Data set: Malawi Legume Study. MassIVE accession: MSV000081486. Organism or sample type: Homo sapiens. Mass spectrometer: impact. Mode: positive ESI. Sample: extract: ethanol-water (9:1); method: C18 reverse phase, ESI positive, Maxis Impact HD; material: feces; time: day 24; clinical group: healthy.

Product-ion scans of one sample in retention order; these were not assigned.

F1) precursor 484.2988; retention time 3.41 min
99.9889 90
156.0766 97
211.0748 70
229.1328 87
239.9586 72
308.0673 115
308.9439 87
312.9172 72
331.0956 65
336.9563 85
349.1154 65
350.9438 65
355.0098 67
394.9078 65
395.9640 100
419.8415 92
431.3083 67
438.3044 152
441.3270 80
466.2407 77
482.2838 120
484.3008 999

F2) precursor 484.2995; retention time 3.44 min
136.0734 88
145.0450 101
147.0821 110
156.0827 166
157.1056 88
177.0033 88
237.0370 104
255.0658 97
286.7914 88
293.2053 110
326.0838 88
336.0691 122
338.9516 94
358.7986 88
386.1375 91
435.1581 94
438.2998 333
447.7886 113
449.2652 113
466.2993 170
474.5464 104
484.3000 999

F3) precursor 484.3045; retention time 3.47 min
95.0768 80
110.0691 102
130.0851 85
156.0769 65
157.0828 65
161.1304 75
167.1053 75
215.0031 77
228.9067 90
302.9540 90
305.0006 75
314.0857 70
327.0200 82
337.0964 92
379.0280 75
398.1611 75
411.0706 80
421.2880 87
436.1944 70
466.1999 72
466.2748 107
484.3000 999

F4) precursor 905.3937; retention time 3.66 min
145.0257 20
173.0499 21
213.0152 22
259.0857 21
398.0132 18
458.7918 23
500.1622 18
521.5220 30
549.0333 23
582.2090 20
598.2224 29
611.2214 18
612.2442 21
679.6232 18
680.6810 24
732.5961 19
818.7111 18
827.6459 21
879.7468 29
903.3728 25
903.4518 34
905.3962 999

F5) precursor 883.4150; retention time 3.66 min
177.1179 82
201.0558 106
202.0611 82
235.0720 80
250.1516 82
256.0603 130
263.0677 80
267.1783 112
291.0652 214
315.1361 124
323.0901 999
324.0966 126
422.1491 92
439.1880 551
440.1990 152
479.4856 142
493.1872 94
590.2516 78
617.2531 414
618.2550 112
773.7824 94
883.4152 352

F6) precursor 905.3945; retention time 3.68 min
177.0567 25
237.0387 24
323.1287 24
327.0283 23
338.0471 24
426.2262 23
465.2064 28
477.2009 41
489.1868 43
597.2163 36
597.3160 26
598.2509 25
599.2249 26
609.2870 23
639.2427 30
754.6589 24
789.1968 26
864.0152 25
883.4125 25
891.1925 30
902.2453 25
905.3968 999

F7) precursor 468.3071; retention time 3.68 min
83.0663 63
110.0717 309
116.0398 52
125.0816 56
145.0883 65
156.0778 110
203.0190 58
213.1766 56
259.0840 71
279.0549 61
327.9844 78
337.2259 73
345.1421 104
377.0543 54
394.6746 91
412.9575 87
422.3096 74
429.1061 56
466.1386 56
466.2352 60
466.2956 253
468.3096 999

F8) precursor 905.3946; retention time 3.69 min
115.0831 89
120.0482 89
133.0265 89
152.0747 78
187.1155 78
257.1125 89
327.2057 83
561.2259 83
569.9565 81
579.7332 95
603.8516 81
619.1934 81
639.9490 81
708.4412 83
708.7471 97
784.0450 95
861.2457 97
869.1393 81
883.4120 89
903.3381 86
903.3936 245
905.3951 999

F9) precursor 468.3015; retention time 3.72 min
110.0734 65
133.0999 45
156.0790 142
167.0703 30
216.9469 33
268.9622 43
289.0241 31
324.6619 51
345.1477 55
346.1445 31
386.4472 48
390.2405 30
394.1729 30
400.6582 31
413.9760 33
420.2862 42
422.3097 42
423.3047 32
465.8148 32
466.1830 33
466.2908 98
468.3061 999

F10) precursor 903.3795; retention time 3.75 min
173.0941 95
252.8890 95
305.0289 95
350.0720 145
409.1453 99
451.2400 118
453.9536 105
570.9140 115
600.7081 99
629.6382 128
639.2065 118
658.7006 128
682.1826 108
721.0655 99
765.1796 118
767.0035 102
767.3299 105
800.8505 95
899.3468 112
901.3406 131
901.8580 99
903.3744 999

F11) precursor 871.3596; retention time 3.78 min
177.0602 211
215.1441 88
286.0708 94
328.1517 114
359.1153 97
412.1908 84
420.0289 104
459.1753 91
494.9853 88
506.7001 140
524.1203 97
526.1481 104
617.9426 91
669.0850 159
692.1066 91
737.9187 104
765.9016 143
771.7470 91
796.0096 97
836.2259 97
869.3912 104
871.3564 999

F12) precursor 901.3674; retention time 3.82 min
177.0618 75
199.0347 38
325.1062 40
337.7145 33
487.1887 31
515.8501 28
520.2005 28
596.2304 32
609.0647 40
614.9378 29
638.2147 33
766.1280 29
777.3309 30
790.7700 30
819.8341 32
861.0037 31
885.3703 30
886.3271 44
886.3700 55
897.3426 32
899.3044 36
901.3669 999

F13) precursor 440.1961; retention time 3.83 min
98.0946 39
111.0616 53
118.0447 50
137.0590 47
145.0283 165
149.0405 44
177.0550 999
178.0592 70
194.0674 41
201.0553 65
215.1415 55
235.0702 42
239.1478 41
253.0667 43
256.0622 38
263.0704 69
288.9847 46
318.8978 69
323.1015 70
325.9606 47
356.1453 41
373.1302 53

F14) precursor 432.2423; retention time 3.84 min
103.1227 100
147.0491 172
159.0070 128
169.0672 91
183.1098 88
194.1213 132
230.1028 88
251.0174 119
251.3078 147
261.0886 91
277.2150 122
299.1039 113
299.1198 106
304.1216 254
314.1391 88
315.0952 100
349.1440 88
387.9998 100
401.9578 97
405.1420 94
414.2199 141
432.2413 999

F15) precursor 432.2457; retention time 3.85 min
83.0875 83
117.0431 104
143.0860 88
150.9989 74
187.0032 76
189.1116 114
194.1163 76
222.0965 100
238.1261 95
240.1058 76
258.1187 130
286.1066 116
293.2111 202
304.1180 119
345.3782 88
347.2582 74
352.2337 83
374.9872 83
409.0375 100
412.2162 83
414.2343 221
432.2423 999

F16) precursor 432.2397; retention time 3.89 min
132.1047 75
173.1183 125
218.1529 69
240.1038 112
288.1479 71
292.2261 106
293.2102 183
304.1203 77
310.2398 90
314.1447 90
331.2182 73
364.9964 77
368.2303 85
382.6781 69
392.0531 73
398.2269 73
398.4453 73
403.8641 71
404.0259 85
414.2331 212
415.2360 77
432.2426 999

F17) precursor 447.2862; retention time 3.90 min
93.0541 35
133.0892 43
165.0903 40
177.0541 110
242.1388 38
247.1787 53
283.1189 41
291.0593 53
291.1953 99
292.1942 44
295.8163 36
309.0767 40
367.8301 38
377.0067 35
394.9890 65
400.0965 40
404.3122 36
408.6931 36
432.2335 38
445.2372 44
445.2661 41
447.2907 999

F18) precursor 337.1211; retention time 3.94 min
135.0054 916
162.1400 555
166.9556 555
169.0074 999
193.9439 860
202.0102 832
209.1989 916
239.1248 916
243.1023 832
247.0890 583
250.9563 555
256.1097 583
262.0088 860
277.1492 527
279.2069 527
312.9714 500
315.1396 916
318.0727 721
318.2169 666
319.1418 666
331.2207 749
335.1380 555

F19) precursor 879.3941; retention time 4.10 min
145.0565 93
177.0560 999
178.0600 87
207.0591 87
217.0924 98
233.0597 127
265.1552 130
291.1307 204
315.1331 85
325.1089 119
351.0861 493
352.0944 122
357.2805 117
426.0482 87
439.1855 101
444.1228 135
588.3564 93
619.0690 138
703.3552 156
737.1014 109
786.4091 87
836.1151 93

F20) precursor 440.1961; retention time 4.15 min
115.0826 25
117.0309 38
119.0487 27
145.0287 144
151.0767 23
155.1067 24
171.1130 22
176.9873 22
177.0266 35
177.0550 999
178.0591 113
187.0455 21
265.1508 23
307.1017 22
308.0661 97
325.1079 39
339.2109 23
351.0823 31
352.0914 35
354.2304 21
417.0744 23

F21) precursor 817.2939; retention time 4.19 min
147.0447 169
177.0537 195
178.0543 106
207.0541 149
307.0932 132
313.1161 109
335.0911 142
355.2640 208
367.1285 248
368.1210 155
373.2698 169
416.0462 109
493.2572 109
578.1242 106
663.4771 116
676.4757 109
698.1865 116
714.4692 116
724.8978 132
730.5571 116
772.9406 112
817.2960 999

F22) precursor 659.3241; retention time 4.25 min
86.0982 103
149.0569 114
177.0498 534
178.0578 138
178.0865 93
180.8975 127
212.1301 93
265.1597 186
291.1383 255
297.2408 103
341.3570 124
353.0481 121
440.0312 100
445.9677 138
475.5370 96
479.2647 93
521.3145 110
558.0989 127
597.4646 96
656.8820 127
657.2586 103
659.3228 999

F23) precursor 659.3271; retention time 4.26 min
117.0688 69
125.9883 82
145.0274 128
149.1317 66
171.1218 82
177.0544 999
179.0619 115
245.1858 92
255.2142 69
265.1589 115
284.1478 176
285.7296 74
308.0681 151
446.2211 77
457.1920 77
498.0580 87
505.7303 82
615.2317 72
631.2349 82
636.1971 69
657.2840 95
659.3304 565

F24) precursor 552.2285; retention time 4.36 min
136.9205 144
176.9893 103
233.0807 122
347.0441 87
376.0719 106
395.1465 87
395.1890 89
395.2286 103
413.2358 774
414.2441 135
431.2163 92
432.2473 89
482.2945 87
493.2086 179
494.1963 108
510.1952 87
511.2032 482
512.2021 141
520.1715 95
529.2159 999
530.2132 200
531.2286 97

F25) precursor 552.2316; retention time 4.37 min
175.1523 95
189.1651 74
201.1626 126
257.0675 78
307.1268 95
351.1412 80
395.2235 197
413.2369 999
414.2388 173
431.0488 76
431.2479 598
449.2567 171
450.2631 97
493.1931 251
495.1878 89
511.2039 392
512.2092 202
529.1684 186
529.2155 956
530.2227 414
531.2156 132
549.3548 78

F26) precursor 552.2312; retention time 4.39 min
163.1536 64
175.1490 77
251.0943 56
283.1205 71
393.2116 49
395.2307 181
411.2188 51
413.2363 333
414.2387 107
431.2462 245
432.2500 98
449.2570 55
493.1916 181
495.1983 51
511.2076 281
512.1125 57
512.1752 48
512.2158 67
529.2148 999
530.2134 320
531.2095 140
552.2281 49

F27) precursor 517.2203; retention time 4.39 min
134.1058 100
142.9394 999
143.1189 80
151.0889 118
165.0907 100
219.0363 86
255.1102 86
316.8703 103
321.0325 77
357.2776 86
358.2319 86
362.1142 77
371.8279 92
399.3367 95
406.0097 118
420.3025 89
420.9807 112
432.1369 89
446.7458 80
494.7076 83
507.0718 92
517.2253 659

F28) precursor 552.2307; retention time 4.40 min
215.1856 39
237.0595 49
251.0913 50
277.1618 38
285.1489 46
349.0612 41
395.2267 170
413.2349 351
414.2377 162
431.2441 194
432.2464 43
449.2590 38
493.1977 202
494.2013 44
511.2062 288
512.2086 146
513.2053 61
529.1008 54
529.2158 999
530.2210 273
531.2289 41
552.2380 78

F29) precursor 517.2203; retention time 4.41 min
136.1013 87
140.0667 140
142.9402 999
165.0225 102
166.0870 102
179.1762 78
203.1003 112
234.9524 81
297.9904 90
338.8581 118
362.6720 84
378.1471 90
416.9788 81
426.0978 96
448.9966 87
452.5246 99
487.5366 81
488.1422 115
502.0491 102
515.2035 112
515.3185 102
517.2277 444

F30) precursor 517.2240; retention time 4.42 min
140.0734 52
142.9407 999
144.9333 58
145.0527 60
161.0576 62
173.1300 62
184.0674 77
187.1183 60
201.0536 66
208.9859 64
219.0886 62
336.6646 62
357.2778 68
393.0977 66
397.1633 70
402.2661 97
452.4700 54
479.1296 62
497.9599 54
515.2125 79
515.3143 108
517.2207 457

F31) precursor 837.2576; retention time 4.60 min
244.9341 112
316.0983 80
355.2597 117
373.2722 315
383.1306 80
426.3136 106
427.2074 86
428.4393 94
431.2287 100
431.2836 856
432.2803 186
532.4776 143
587.1812 109
591.2800 80
632.9172 77
694.6738 94
697.0499 83
773.1233 80
801.3134 83
804.5856 80
817.5778 117
837.2619 999

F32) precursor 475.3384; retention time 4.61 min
87.0563 95
116.0697 95
120.0816 102
137.1313 81
159.0873 88
161.0938 81
178.0715 105
197.0104 81
201.1274 88
245.0207 98
311.1950 95
354.0691 112
355.1325 108
357.2787 186
362.1309 173
391.0055 95
393.2033 88
412.0662 102
421.1826 88
428.7694 142
454.8577 102
475.3409 999

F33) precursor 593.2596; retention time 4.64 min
129.0611 89
164.0710 139
180.1060 195
180.9314 109
201.1635 125
235.1193 103
283.1440 100
301.1485 150
303.1711 300
304.1774 103
323.1356 117
343.1663 999
344.1685 214
400.2830 95
431.2742 253
466.2361 86
467.2324 170
468.2639 125
493.1985 109
555.2716 125
573.2705 186
591.3186 599

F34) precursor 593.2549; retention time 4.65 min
124.0761 86
134.0430 70
180.1016 999
225.1439 59
283.1435 95
301.1552 134
303.1149 61
303.1713 567
303.2141 68
343.1648 382
344.1752 239
345.1740 59
411.1925 57
413.2403 64
468.2630 82
469.2476 64
510.1797 100
519.3458 59
527.6885 64
538.2188 70
577.3435 71
591.3259 312

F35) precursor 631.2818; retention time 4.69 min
124.8694 106
170.9899 100
206.0475 94
211.0505 94
235.0154 119
236.0599 132
240.0555 254
258.1550 138
265.0749 97
267.0397 132
267.0641 94
341.1227 97
347.1273 404
348.1284 172
365.1398 432
366.1403 128
401.1337 91
408.1464 110
557.5375 128
563.4235 91
623.1684 103
631.2828 999

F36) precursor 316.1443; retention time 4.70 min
81.0730 92
105.0359 166
109.1033 88
121.0927 102
124.0487 99
149.0609 999
166.0919 160
178.0572 122
180.1057 849
195.1434 99
196.0753 105
210.1320 112
214.0714 102
240.0597 204
255.1583 190
258.0700 211
291.1523 99
292.8990 122
301.1527 153
303.1713 133
314.0990 95
316.1476 224

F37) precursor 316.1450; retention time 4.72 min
105.0364 135
115.0767 108
149.0607 999
151.0658 63
152.9545 58
180.1008 283
186.1030 63
204.0331 123
204.9270 63
216.1804 60
222.0395 63
225.0631 58
235.1275 58
245.2233 70
251.9096 63
258.0651 75
268.1539 58
291.1143 63
303.1698 228
304.1431 75
304.1664 60
306.1681 83

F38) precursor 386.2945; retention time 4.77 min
85.0322 57
109.0983 75
111.1143 42
120.0334 41
123.0106 41
123.1169 42
152.9680 42
156.0766 41
195.9557 36
253.1933 34
271.0945 36
279.0850 36
299.1385 50
303.8362 41
311.9164 42
334.3453 36
336.0436 37
345.1943 45
360.9755 50
369.2836 37
373.4579 76
386.2887 999

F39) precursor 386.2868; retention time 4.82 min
83.0851 115
87.0836 86
109.1012 115
116.9998 77
123.1190 140
142.0411 109
144.1013 89
166.1649 150
172.9565 86
223.0233 70
231.1283 83
242.9742 70
270.9433 131
281.0868 70
289.2201 70
302.9765 83
317.1626 73
332.0208 80
355.0868 77
364.0400 73
367.1908 96
386.2887 999

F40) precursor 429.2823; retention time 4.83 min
121.0996 50
171.0842 48
171.1176 40
195.1325 42
199.1467 93
219.1350 43
219.2052 52
278.0297 45
305.9029 43
307.1158 45
319.1875 40
324.1694 52
344.0214 45
377.9806 59
385.4764 40
392.3700 45
406.2037 52
408.4740 66
411.8132 47
413.3032 47
427.3153 50
429.2857 999

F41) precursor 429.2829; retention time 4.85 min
120.0887 81
211.1440 109
213.1281 127
215.0197 118
216.1842 100
225.1619 91
250.0575 91
275.1604 85
285.0606 81
325.1461 97
331.2360 121
336.2904 87
367.3018 199
373.1943 91
388.2379 97
394.0180 157
395.3062 91
411.0484 91
411.2618 94
413.3105 510
414.3205 112
429.2835 999

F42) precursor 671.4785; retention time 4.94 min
319.1930 65
337.2046 255
338.2095 47
355.2177 187
356.2163 34
373.2271 999
374.2294 224
375.2310 29
391.2379 62
671.4795 485

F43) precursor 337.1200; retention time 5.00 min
81.0753 717
150.0610 974
168.0238 589
174.8727 538
197.0049 563
228.9099 538
231.0181 615
231.0843 999
233.9841 794
247.1991 768
249.1744 563
250.9397 512
265.1269 692
279.0129 538
297.0323 538
301.1449 871
315.0746 897
320.2864 538
323.0507 563
324.1373 615
325.7546 615
335.2173 871

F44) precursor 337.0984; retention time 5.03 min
151.0663 23
177.0600 24
186.9910 25
204.1039 29
206.8708 29
214.9968 31
228.9452 23
276.0424 18
277.0077 19
282.0233 19
286.9737 28
292.0363 46
295.0232 40
296.9425 21
310.9475 25
312.9373 18
317.1518 34
320.1495 19
328.9771 18
335.2184 49
337.1029 999

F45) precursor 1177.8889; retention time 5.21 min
247.1712 24
339.2704 33
357.2796 999
358.2829 260
359.2863 42
375.2902 90
376.2952 22
785.5956 300
786.5984 160
787.6003 46

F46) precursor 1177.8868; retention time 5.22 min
181.1223 36
215.1763 51
275.2022 24
339.2798 30
357.1782 20
357.2799 999
358.2840 274
359.2896 44
375.2892 146
376.2931 59
393.2986 65
783.2916 23
785.5947 368
786.6008 214
787.6138 47

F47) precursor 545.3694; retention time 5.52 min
103.0237 100
127.0445 91
148.0621 73
162.1093 79
184.0739 76
236.1512 79
254.0749 73
293.0712 76
293.2051 76
297.1129 118
309.1881 79
312.2483 73
393.7800 88
437.7493 82
468.0755 70
491.6507 85
494.0650 118
497.1669 82
498.9964 73
514.2252 79
526.8734 91
545.3685 999

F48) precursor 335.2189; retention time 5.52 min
89.0605 999
94.0716 760
96.0432 413
130.0822 500
131.0853 565
159.0095 413
160.1118 630
231.0552 348
254.1386 369
303.1530 391
305.1519 521
313.6772 456
321.0823 391
324.0889 565
329.0595 695

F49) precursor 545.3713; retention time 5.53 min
137.1304 44
173.1073 44
292.0756 51
299.1380 44
351.3063 47
385.2023 45
412.0348 45
418.7332 42
426.8226 81
429.2180 91
486.1481 45
491.0366 71
501.9481 69
503.3304 73
506.3574 44
510.0712 45
510.2723 44
525.0320 47
536.7258 51
542.2965 45
543.2997 51
545.3682 999

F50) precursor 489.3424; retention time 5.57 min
95.0859 73
149.1376 97
205.0164 90
207.0051 94
222.0053 83
224.0899 101
292.0294 87
315.0833 73
383.0128 97
388.0993 94
397.2455 73
399.1153 83
402.0618 121
419.1575 170
443.2061 87
444.1987 83
446.9755 94
466.2234 135
467.5055 111
487.2809 76
487.3342 104
489.3416 999

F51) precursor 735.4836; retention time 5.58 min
116.0721 68
175.1069 76
184.0714 268
229.9871 68
233.1181 116
252.8505 79
288.9979 102
301.1559 113
317.1121 76
432.1179 71
472.0803 79
484.1343 79
550.9913 73
553.9401 76
598.6663 79
604.9408 87
622.3786 71
630.2527 76
644.9957 90
732.9075 93
733.2226 96
735.4875 999

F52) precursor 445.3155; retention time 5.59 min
109.0989 55
130.0579 92
148.0600 58
150.9619 70
151.0716 86
165.0915 159
209.0247 64
223.0876 55
253.9428 61
255.0926 76
279.2109 64
362.0865 113
379.3018 64
379.6744 150
406.1105 76
421.1720 70
422.0282 67
426.2713 61
442.1943 73
443.2259 95
443.3106 67
445.3167 999

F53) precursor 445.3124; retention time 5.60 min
84.0105 71
106.0977 97
148.0571 88
153.0782 80
197.0528 83
250.9432 140
280.2339 97
283.1329 80
299.2574 85
300.2660 108
302.2658 80
339.2347 85
352.1318 91
359.2579 80
366.1550 80
372.0684 114
374.3263 102
409.0884 80
429.2958 128
443.2111 105
443.3348 117
445.3141 999

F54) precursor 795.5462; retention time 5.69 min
179.0102 12
207.0090 13
209.0729 13
213.0292 16
287.2815 12
292.8866 18
309.3011 15
358.3177 16
489.0033 14
521.1318 13
521.7669 16
553.2343 14
570.1039 12
639.8546 12
648.5256 13
677.3521 12
680.4836 12
748.9869 12
770.0201 13
775.5534 16
793.3747 13
795.5501 999

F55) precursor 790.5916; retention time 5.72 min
156.0792 276
158.0808 368
177.0193 368
184.0706 999
201.1624 329
213.1228 276
232.0426 513
297.0042 434
365.9582 539
389.0118 381
422.1284 315
455.4943 368
533.3709 434
545.3755 302
629.2364 368
643.9647 329
742.0604 368
751.0404 342
773.5580 408
778.1719 342
786.6590 342
790.6017 815

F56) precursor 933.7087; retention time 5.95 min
319.1925 82
320.1987 38
337.1693 26
337.2066 442
338.2116 57
343.2181 40
355.2147 999
356.2192 196
357.2185 39
359.2165 27
373.2247 114
635.4553 918
635.5565 20
636.3630 22
636.4595 327
637.4640 86
638.4795 22
639.4676 33
639.5021 22

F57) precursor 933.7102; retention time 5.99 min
243.0905 44
261.1010 103
319.1966 63
337.2049 440
338.2092 120
343.2243 77
355.2163 999
356.2174 206
357.2220 31
373.2296 85
374.2264 23
635.3389 24
635.4576 841
636.4590 390
636.5672 23
637.4648 124

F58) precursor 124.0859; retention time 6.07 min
122.8745 61
123.0937 133
124.0403 72
124.0883 999

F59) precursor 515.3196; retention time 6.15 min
104.1124 90
141.9957 103
155.0115 68
161.0023 87
180.0303 68
194.9183 81
199.9642 68
251.1185 78
279.2151 75
327.0681 78
346.2543 81
386.2475 68
389.2077 103
394.2507 81
415.2096 81
426.3624 81
447.0237 68
448.0090 78
459.2396 180
474.0369 72
512.1950 75
515.3170 999

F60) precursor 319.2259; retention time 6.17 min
125.0337 62
166.1315 75
177.0225 72
225.1857 65
249.0611 59
254.9313 59
267.8993 62
273.0023 95
274.0580 85
309.6659 69
311.1442 62
314.7014 82
316.8889 65
317.2087 65
319.2219 999

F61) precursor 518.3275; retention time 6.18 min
83.0604 258
86.0942 344
105.1095 397
140.0999 279
146.9811 387
171.1191 344
179.0252 268
184.0725 247
252.9250 258
330.2116 258
377.2670 301
390.1522 258
456.2213 247
458.9292 247
459.1933 258
459.2446 999
460.2487 527
461.4948 268
467.1893 312
511.1174 312
515.3171 355
516.3052 290

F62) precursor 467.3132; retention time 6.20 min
117.0917 80
121.1053 86
135.9741 80
156.0738 86
159.1133 83
186.0903 106
187.0247 83
197.1497 74
208.0411 77
242.2855 74
261.1092 74
282.9317 98
326.2819 80
327.2871 112
371.2315 83
375.1646 74
404.8876 74
431.2703 98
442.0377 74
464.3060 86
465.2859 112
467.3097 999

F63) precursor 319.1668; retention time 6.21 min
133.9964 118
136.1088 59
137.0973 85
151.1184 72
184.0714 99
195.0794 66
231.9323 105
241.1033 76
258.9931 99
260.9416 69
283.8168 72
316.6602 79
317.1741 112
319.1694 999
